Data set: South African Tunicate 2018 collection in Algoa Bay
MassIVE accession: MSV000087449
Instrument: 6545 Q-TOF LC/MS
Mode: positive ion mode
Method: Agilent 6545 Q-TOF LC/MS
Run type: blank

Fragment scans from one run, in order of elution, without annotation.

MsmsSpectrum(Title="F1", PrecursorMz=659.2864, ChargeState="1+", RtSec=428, mzs=np.array([659.2865, 318.8630]), intensities=np.array([100, 14]))

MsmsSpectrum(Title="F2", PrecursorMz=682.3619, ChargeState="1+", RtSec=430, mzs=np.array([569.3104, 561.7310, 256.2968, 239.0820, 219.1726, 159.1159]), intensities=np.array([41, 5, 15, 41, 78, 100]))

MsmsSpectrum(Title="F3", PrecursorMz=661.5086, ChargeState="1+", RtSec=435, mzs=np.array([661.5122, 643.3860, 585.2894, 175.1319, 133.0844, 116.0736]), intensities=np.array([100, 4, 4, 26, 45, 15]))

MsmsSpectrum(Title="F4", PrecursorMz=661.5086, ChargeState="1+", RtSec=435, mzs=np.array([661.5150, 513.2886, 403.2903, 382.1750, 334.2661, 219.0379, 185.0783, 89.0587]), intensities=np.array([48, 15, 22, 10, 7, 17, 19, 100]))

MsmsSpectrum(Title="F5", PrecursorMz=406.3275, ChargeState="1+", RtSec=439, mzs=np.array([406.3322, 361.3196, 360.3225, 309.2205, 250.1806, 178.1194, 150.0868, 94.0258, 89.0606, 81.0174]), intensities=np.array([93, 65, 77, 34, 35, 100, 47, 61, 94, 64]))

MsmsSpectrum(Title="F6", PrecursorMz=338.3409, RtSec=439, mzs=np.array([338.3362, 322.1290, 293.8246, 236.2423, 184.1663, 163.1467, 131.1172, 128.1065, 111.0781, 71.0856]), intensities=np.array([59, 10, 34, 9, 65, 100, 61, 95, 10, 84]))

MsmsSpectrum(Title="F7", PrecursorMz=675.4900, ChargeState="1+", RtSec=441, mzs=np.array([675.4879, 623.4805, 415.0309, 403.2989, 391.2813, 390.2790, 389.2787, 307.2679, 271.2044, 247.2429, 117.0922, 87.0438]), intensities=np.array([41, 8, 3, 17, 31, 70, 100, 28, 11, 17, 20, 11]))

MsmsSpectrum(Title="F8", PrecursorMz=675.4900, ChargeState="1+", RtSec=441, mzs=np.array([390.4400, 389.2786, 336.8125, 282.8759, 218.9719, 136.0380, 119.0511, 110.1034, 98.9748]), intensities=np.array([12, 100, 48, 16, 13, 4, 39, 77, 17]))

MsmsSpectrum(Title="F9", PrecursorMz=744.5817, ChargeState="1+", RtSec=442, mzs=np.array([744.5887, 702.0527, 701.6367, 614.4118, 604.5631, 599.7720, 559.3615, 429.1135, 326.3378, 301.2737, 221.1360, 209.0784, 73.0633, 71.0863]), intensities=np.array([100, 12, 3, 7, 7, 3, 6, 16, 33, 6, 8, 7, 42, 40]))

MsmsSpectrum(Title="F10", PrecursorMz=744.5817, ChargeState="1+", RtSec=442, mzs=np.array([661.4819, 390.9315, 361.1740, 184.2060, 184.1102, 184.0726, 101.0949, 89.0588, 73.0640, 73.0273, 57.0685, 55.0530]), intensities=np.array([37, 20, 52, 8, 2, 84, 27, 46, 56, 100, 96, 34]))

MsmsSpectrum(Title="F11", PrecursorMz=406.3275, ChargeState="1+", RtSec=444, mzs=np.array([406.3283, 391.2617, 365.2974, 361.3302, 360.9169, 360.3228, 197.0521, 132.9623]), intensities=np.array([100, 14, 15, 32, 4, 61, 26, 24]))

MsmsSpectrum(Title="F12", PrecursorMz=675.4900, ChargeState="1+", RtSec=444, mzs=np.array([675.4886, 544.9356, 390.0392, 389.2719, 341.2016, 225.1238, 221.1516, 221.1347, 57.0695]), intensities=np.array([100, 4, 4, 8, 5, 3, 5, 11, 9]))

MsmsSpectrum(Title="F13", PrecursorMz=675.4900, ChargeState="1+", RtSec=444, mzs=np.array([391.3442, 391.2821, 390.2822, 389.2753, 319.0895, 177.0591, 142.0341, 109.0620, 88.0409, 59.0496, 57.0715]), intensities=np.array([10, 17, 30, 100, 19, 17, 19, 20, 13, 19, 35]))

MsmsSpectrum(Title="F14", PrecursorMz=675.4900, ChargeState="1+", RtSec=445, mzs=np.array([675.4873, 658.4677, 595.4078, 585.4821, 463.2125, 441.3828, 389.2838, 284.1695, 281.2418, 217.1036, 186.1765, 186.1481, 133.0866]), intensities=np.array([100, 7, 6, 8, 8, 6, 14, 5, 2, 19, 2, 14, 13]))

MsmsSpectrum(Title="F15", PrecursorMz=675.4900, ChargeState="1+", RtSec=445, mzs=np.array([675.4935, 539.1738, 390.2812, 389.6863, 389.2750, 341.0750, 309.2010, 275.0919, 125.0216]), intensities=np.array([56, 6, 32, 3, 100, 9, 12, 15, 22]))

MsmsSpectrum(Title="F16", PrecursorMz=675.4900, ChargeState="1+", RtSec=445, mzs=np.array([390.2737, 363.8361, 363.7862, 235.2434, 89.0592, 82.0720]), intensities=np.array([37, 4, 80, 80, 100, 36]))

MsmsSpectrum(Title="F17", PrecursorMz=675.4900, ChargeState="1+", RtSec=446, mzs=np.array([675.4872, 667.3053, 666.0412, 641.4441, 635.3651, 536.7308, 389.2795, 343.2266, 221.7669, 167.1044, 87.0435]), intensities=np.array([100, 13, 4, 5, 7, 14, 11, 15, 4, 6, 6]))

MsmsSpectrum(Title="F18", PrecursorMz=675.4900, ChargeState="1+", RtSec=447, mzs=np.array([675.4876, 629.5534, 451.1900, 403.2878, 391.2823, 390.2805, 389.2759, 309.1646, 267.1916, 233.2873, 208.1048, 174.1231, 147.1005, 89.0558]), intensities=np.array([30, 3, 4, 5, 4, 15, 100, 12, 17, 5, 9, 18, 9, 6]))

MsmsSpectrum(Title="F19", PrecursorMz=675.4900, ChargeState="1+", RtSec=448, mzs=np.array([675.4909, 661.1317, 598.4863, 491.8145, 491.4090, 400.9858, 389.2709, 266.1690, 239.1040]), intensities=np.array([100, 7, 1, 10, 14, 2, 15, 3, 9]))

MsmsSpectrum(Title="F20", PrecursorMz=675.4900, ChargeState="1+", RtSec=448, mzs=np.array([675.4856, 391.2761, 390.2863, 389.4225, 389.2755, 307.2554, 254.2479, 136.0377, 125.1220, 121.0992, 89.0591]), intensities=np.array([100, 35, 6, 2, 93, 18, 7, 22, 10, 11, 17]))

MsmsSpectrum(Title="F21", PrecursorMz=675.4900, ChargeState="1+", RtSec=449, mzs=np.array([675.4865, 612.8396, 604.4343, 481.2146, 300.3622, 236.1334, 185.0731, 133.0835]), intensities=np.array([100, 19, 9, 33, 5, 14, 19, 16]))

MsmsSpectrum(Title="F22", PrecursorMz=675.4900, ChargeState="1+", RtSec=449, mzs=np.array([675.4908, 561.5446, 403.2936, 390.2520, 389.2778, 389.1885, 281.2244, 233.1720, 219.9647, 197.1303, 184.0721, 181.0908, 121.0630, 87.0415, 67.0542]), intensities=np.array([73, 10, 36, 6, 100, 3, 24, 21, 4, 14, 21, 17, 8, 36, 37]))

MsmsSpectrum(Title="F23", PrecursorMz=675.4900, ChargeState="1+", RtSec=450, mzs=np.array([675.4917, 535.4673, 393.1824, 389.2777, 335.1588, 255.1342, 184.0707, 177.1199, 136.0348]), intensities=np.array([100, 8, 30, 5, 16, 4, 20, 26, 20]))

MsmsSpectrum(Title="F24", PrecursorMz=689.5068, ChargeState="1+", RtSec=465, mzs=np.array([689.5059, 592.5627, 587.4351, 506.3271, 405.1733, 403.2924, 302.2782, 59.0697, 59.0491]), intensities=np.array([100, 11, 3, 6, 6, 5, 6, 1, 15]))

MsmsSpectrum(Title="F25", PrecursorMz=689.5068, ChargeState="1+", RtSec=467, mzs=np.array([689.5046, 647.4296, 599.3233, 549.4868, 404.2980, 403.2933, 379.4267, 177.1107]), intensities=np.array([100, 11, 13, 7, 4, 9, 2, 13]))

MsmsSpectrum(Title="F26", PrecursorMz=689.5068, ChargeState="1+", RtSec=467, mzs=np.array([689.5056, 646.7399, 613.3331, 599.3627, 537.2481, 404.2920, 403.2874, 403.2576, 389.2794, 239.1407, 234.0309, 184.1163, 184.0753, 177.1631, 97.1029, 87.0420]), intensities=np.array([62, 2, 6, 7, 5, 9, 100, 9, 25, 5, 4, 13, 6, 12, 6, 6]))

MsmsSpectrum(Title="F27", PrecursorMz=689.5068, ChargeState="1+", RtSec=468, mzs=np.array([689.5038, 646.4679, 592.5787, 513.5270, 407.1188, 362.9312, 325.2118, 73.9501]), intensities=np.array([100, 2, 3, 2, 2, 2, 14, 2]))

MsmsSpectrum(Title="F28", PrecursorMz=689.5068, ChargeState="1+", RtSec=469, mzs=np.array([689.5043, 629.4827, 613.3345, 449.2953, 405.9977, 405.8297, 404.2921, 403.2900, 326.9086, 322.2728, 278.1400, 272.2068, 224.1235, 184.0727, 155.1176, 103.0746]), intensities=np.array([100, 6, 7, 36, 8, 5, 41, 89, 4, 10, 8, 12, 7, 28, 30, 13]))

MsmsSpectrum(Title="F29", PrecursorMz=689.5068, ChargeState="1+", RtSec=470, mzs=np.array([689.5058, 653.3242, 403.2920, 369.1552, 255.2096, 165.0977]), intensities=np.array([100, 3, 14, 26, 4, 13]))

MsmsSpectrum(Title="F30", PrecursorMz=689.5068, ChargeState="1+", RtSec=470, mzs=np.array([689.5029, 647.5090, 643.4918, 632.4064, 558.4830, 556.3984, 555.1122, 504.3705, 438.2416, 421.3200, 404.2977, 403.2918, 388.2979, 302.1486, 184.0704, 127.1082, 124.9968, 59.0491]), intensities=np.array([100, 2, 3, 5, 32, 5, 6, 4, 21, 17, 68, 69, 12, 4, 16, 14, 14, 14]))

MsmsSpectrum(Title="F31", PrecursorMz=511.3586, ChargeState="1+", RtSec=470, mzs=np.array([511.3589, 354.1169, 200.1521, 134.0637, 115.1083, 81.0704, 59.0509]), intensities=np.array([100, 14, 22, 30, 17, 26, 14]))

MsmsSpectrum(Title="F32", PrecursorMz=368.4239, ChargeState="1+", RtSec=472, mzs=np.array([368.4252, 352.2010, 325.1737, 311.0930, 266.9918, 143.1030, 133.0875, 90.9774]), intensities=np.array([100, 3, 15, 5, 6, 7, 17, 3]))

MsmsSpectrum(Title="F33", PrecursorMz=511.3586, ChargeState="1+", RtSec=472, mzs=np.array([511.3579, 465.2212, 383.2893, 196.1338, 179.1064, 175.1086, 99.0927]), intensities=np.array([100, 5, 3, 1, 8, 4, 11]))

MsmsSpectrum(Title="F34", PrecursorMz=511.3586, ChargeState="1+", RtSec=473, mzs=np.array([511.3598, 469.0492, 419.3678, 270.2727, 212.9861, 180.1103, 117.0888, 90.0625, 89.0580]), intensities=np.array([100, 7, 5, 12, 4, 14, 4, 13, 10]))

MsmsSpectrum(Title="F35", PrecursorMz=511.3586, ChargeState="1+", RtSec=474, mzs=np.array([511.3576, 159.0646, 106.0492, 99.1141, 57.0335]), intensities=np.array([100, 22, 7, 26, 8]))

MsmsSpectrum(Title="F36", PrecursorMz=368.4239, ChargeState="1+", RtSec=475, mzs=np.array([368.4220, 353.2077, 352.2548, 254.1603]), intensities=np.array([100, 20, 7, 3]))

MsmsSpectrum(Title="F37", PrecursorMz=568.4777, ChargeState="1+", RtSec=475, mzs=np.array([568.4848, 551.4363, 509.3619, 459.3762, 421.3557, 408.1675, 301.2697, 250.1239, 199.1311, 189.1476, 184.0714, 85.1020, 67.0171, 57.0685]), intensities=np.array([39, 77, 3, 21, 15, 38, 19, 24, 49, 16, 51, 24, 24, 100]))

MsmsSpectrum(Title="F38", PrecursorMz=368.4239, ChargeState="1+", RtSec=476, mzs=np.array([368.4221, 335.2007, 326.2778, 268.2606, 267.0032, 255.8888, 255.1737, 253.2506, 165.0489, 140.1133, 116.0812, 101.0572, 89.0574]), intensities=np.array([100, 3, 8, 11, 7, 8, 4, 6, 6, 7, 4, 11, 13]))

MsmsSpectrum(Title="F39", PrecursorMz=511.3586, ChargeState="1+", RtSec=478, mzs=np.array([511.3550, 457.3681, 375.1877, 298.3065, 282.2805, 249.1673]), intensities=np.array([100, 8, 4, 19, 14, 11]))

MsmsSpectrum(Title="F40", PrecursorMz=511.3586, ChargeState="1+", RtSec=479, mzs=np.array([511.3601, 383.3172, 133.1010, 89.0586]), intensities=np.array([100, 5, 11, 6]))
